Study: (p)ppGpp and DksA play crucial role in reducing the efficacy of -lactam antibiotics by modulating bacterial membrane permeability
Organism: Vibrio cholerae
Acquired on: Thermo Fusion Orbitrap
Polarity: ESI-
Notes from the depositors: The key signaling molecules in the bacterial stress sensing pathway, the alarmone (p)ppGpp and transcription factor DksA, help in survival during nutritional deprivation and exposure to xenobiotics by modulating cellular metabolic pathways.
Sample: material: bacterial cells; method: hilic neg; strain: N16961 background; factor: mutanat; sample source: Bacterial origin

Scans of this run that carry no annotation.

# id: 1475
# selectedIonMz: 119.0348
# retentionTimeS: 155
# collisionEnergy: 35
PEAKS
59.014 / 100

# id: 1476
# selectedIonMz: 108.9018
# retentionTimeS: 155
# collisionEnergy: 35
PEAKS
54.030 / 93
64.043 / 100
73.003 / 89
102.116 / 95

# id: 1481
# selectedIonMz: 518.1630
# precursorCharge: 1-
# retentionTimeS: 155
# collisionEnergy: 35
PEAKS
71.013 / 2
89.024 / 25
100.040 / 1
142.051 / 1
154.050 / 1
202.072 / 3
232.083 / 3
274.093 / 100
275.097 / 4

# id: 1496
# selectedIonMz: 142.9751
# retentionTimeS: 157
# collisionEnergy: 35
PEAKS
59.014 / 100
100.925 / 2
128.027 / 1

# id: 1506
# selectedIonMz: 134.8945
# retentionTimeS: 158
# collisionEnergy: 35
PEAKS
65.014 / 25
66.009 / 9
92.025 / 100
106.028 / 2
107.036 / 1
133.015 / 2
134.894 / 2

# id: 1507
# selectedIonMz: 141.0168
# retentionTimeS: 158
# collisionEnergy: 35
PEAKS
59.014 / 100
68.271 / 1
80.230 / 1
81.955 / 1
93.503 / 1
104.363 / 1
122.395 / 1

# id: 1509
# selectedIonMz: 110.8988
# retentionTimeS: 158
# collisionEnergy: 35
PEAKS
55.022 / 84
66.034 / 100
79.077 / 86
84.978 / 79
90.088 / 81

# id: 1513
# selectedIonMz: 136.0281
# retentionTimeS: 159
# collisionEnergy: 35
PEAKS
61.988 / 4
65.014 / 29
66.009 / 11
66.018 / 7
67.013 / 1
92.025 / 100
93.022 / 9
93.028 / 35
106.028 / 2
133.015 / 2
136.028 / 7

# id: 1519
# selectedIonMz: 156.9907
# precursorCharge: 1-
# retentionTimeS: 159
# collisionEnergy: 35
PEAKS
59.014 / 100

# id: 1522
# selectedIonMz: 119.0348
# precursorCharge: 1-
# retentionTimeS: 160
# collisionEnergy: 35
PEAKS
59.014 / 100

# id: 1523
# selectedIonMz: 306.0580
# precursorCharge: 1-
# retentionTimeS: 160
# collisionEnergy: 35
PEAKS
61.988 / 100
94.925 / 2
135.031 / 2

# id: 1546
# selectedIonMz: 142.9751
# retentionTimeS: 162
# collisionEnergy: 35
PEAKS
59.014 / 100
98.914 / 1
117.126 / 1
124.150 / 1

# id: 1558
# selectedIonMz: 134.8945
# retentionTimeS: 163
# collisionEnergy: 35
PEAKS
65.014 / 24
66.009 / 9
92.025 / 100
99.925 / 1
106.028 / 2
107.036 / 1
133.015 / 2
134.894 / 3

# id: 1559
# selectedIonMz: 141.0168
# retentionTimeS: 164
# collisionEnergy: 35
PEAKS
54.021 / 1
59.014 / 100
83.866 / 1
109.847 / 1
124.938 / 1

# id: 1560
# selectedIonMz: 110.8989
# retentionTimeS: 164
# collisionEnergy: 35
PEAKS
68.014 / 100
72.978 / 75
77.971 / 81

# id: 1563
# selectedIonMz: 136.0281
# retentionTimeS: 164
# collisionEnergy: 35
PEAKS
61.988 / 5
65.014 / 30
66.009 / 10
66.017 / 6
67.013 / 2
71.919 / 2
92.025 / 100
93.022 / 8
93.028 / 35
97.035 / 1
106.028 / 1
107.036 / 1
128.844 / 2
134.018 / 2
136.028 / 5

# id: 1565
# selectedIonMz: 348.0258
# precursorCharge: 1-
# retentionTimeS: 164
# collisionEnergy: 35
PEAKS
68.075 / 2
82.029 / 2
89.024 / 52
100.040 / 4
103.003 / 5
112.979 / 2
129.897 / 3
134.044 / 2
135.030 / 3
202.072 / 4
232.082 / 3
236.728 / 2
274.093 / 100

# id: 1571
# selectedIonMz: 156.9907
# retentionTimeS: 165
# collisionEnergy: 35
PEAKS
59.014 / 100

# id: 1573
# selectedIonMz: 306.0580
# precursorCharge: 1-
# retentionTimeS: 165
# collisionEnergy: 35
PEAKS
61.988 / 100
94.925 / 1
135.031 / 2

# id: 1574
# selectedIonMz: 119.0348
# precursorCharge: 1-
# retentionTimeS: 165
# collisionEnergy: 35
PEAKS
59.014 / 100

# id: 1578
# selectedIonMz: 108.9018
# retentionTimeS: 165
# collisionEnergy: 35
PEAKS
50.992 / 90
54.407 / 77
65.300 / 91
65.761 / 82
88.613 / 86
95.584 / 100
99.729 / 95

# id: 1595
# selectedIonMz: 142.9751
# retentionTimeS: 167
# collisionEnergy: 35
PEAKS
55.970 / 1
59.014 / 100
79.008 / 1
110.934 / 2

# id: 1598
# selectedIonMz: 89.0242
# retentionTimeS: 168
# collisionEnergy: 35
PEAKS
51.762 / 13
89.024 / 100

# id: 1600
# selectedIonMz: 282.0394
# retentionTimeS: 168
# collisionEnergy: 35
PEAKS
61.988 / 38
68.905 / 21
108.901 / 42
135.031 / 100
244.066 / 40
269.882 / 18

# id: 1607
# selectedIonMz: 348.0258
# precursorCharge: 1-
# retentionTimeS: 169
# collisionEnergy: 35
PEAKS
80.917 / 7
89.024 / 41
102.047 / 6
254.937 / 6
263.835 / 6
274.093 / 100

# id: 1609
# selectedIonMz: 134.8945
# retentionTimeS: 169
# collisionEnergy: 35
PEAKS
59.013 / 2
65.014 / 26
66.009 / 8
68.025 / 1
92.025 / 100
99.926 / 8
106.028 / 2
107.036 / 2
133.015 / 3
134.894 / 17

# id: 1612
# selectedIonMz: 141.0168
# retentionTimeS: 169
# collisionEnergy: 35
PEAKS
59.014 / 100
73.328 / 1
91.406 / 1
102.985 / 1

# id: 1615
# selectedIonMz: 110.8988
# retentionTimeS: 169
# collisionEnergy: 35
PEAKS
50.567 / 85
51.765 / 87
52.589 / 81
61.770 / 84
66.501 / 72
71.499 / 83
77.362 / 85
83.669 / 100
91.063 / 86
104.821 / 86

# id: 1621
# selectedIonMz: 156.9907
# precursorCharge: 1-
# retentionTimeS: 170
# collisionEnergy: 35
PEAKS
59.014 / 100

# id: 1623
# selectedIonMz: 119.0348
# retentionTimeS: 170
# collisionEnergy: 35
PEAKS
59.014 / 100

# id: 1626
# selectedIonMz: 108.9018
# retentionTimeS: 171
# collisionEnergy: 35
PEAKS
53.031 / 98
53.778 / 100
59.547 / 92
67.691 / 85
72.368 / 87
89.716 / 77

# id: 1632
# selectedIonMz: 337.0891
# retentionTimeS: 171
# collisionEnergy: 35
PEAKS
50.900 / 10
61.988 / 100
83.063 / 11
90.993 / 12
93.068 / 11
108.901 / 19
110.899 / 35
112.896 / 13

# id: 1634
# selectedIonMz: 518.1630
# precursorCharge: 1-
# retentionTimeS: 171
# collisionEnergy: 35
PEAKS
103.881 / 98
123.008 / 93
134.065 / 85
147.053 / 89
177.999 / 90
310.186 / 98
339.809 / 100
401.448 / 91

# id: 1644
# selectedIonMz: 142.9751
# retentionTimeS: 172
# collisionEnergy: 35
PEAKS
58.006 / 2
59.014 / 100
81.034 / 2
84.963 / 2
99.045 / 3

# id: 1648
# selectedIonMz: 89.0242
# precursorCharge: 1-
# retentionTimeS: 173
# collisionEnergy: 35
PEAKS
50.967 / 20
51.379 / 26
56.598 / 23
59.013 / 66
60.209 / 27
89.024 / 100

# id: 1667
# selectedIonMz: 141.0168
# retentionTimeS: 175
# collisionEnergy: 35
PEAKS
59.014 / 100
73.107 / 1
105.019 / 2
113.934 / 1

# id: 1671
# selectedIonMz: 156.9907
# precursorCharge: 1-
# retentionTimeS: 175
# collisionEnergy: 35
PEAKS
59.014 / 100

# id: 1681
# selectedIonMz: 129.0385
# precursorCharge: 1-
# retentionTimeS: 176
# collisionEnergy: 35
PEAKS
67.880 / 24
69.014 / 17
71.983 / 18
104.042 / 21
129.038 / 100

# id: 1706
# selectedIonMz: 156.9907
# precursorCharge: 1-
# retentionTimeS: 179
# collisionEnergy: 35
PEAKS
59.014 / 100

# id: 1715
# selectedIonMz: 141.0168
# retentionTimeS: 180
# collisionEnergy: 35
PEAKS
59.014 / 100
65.954 / 1
137.955 / 1
138.865 / 1
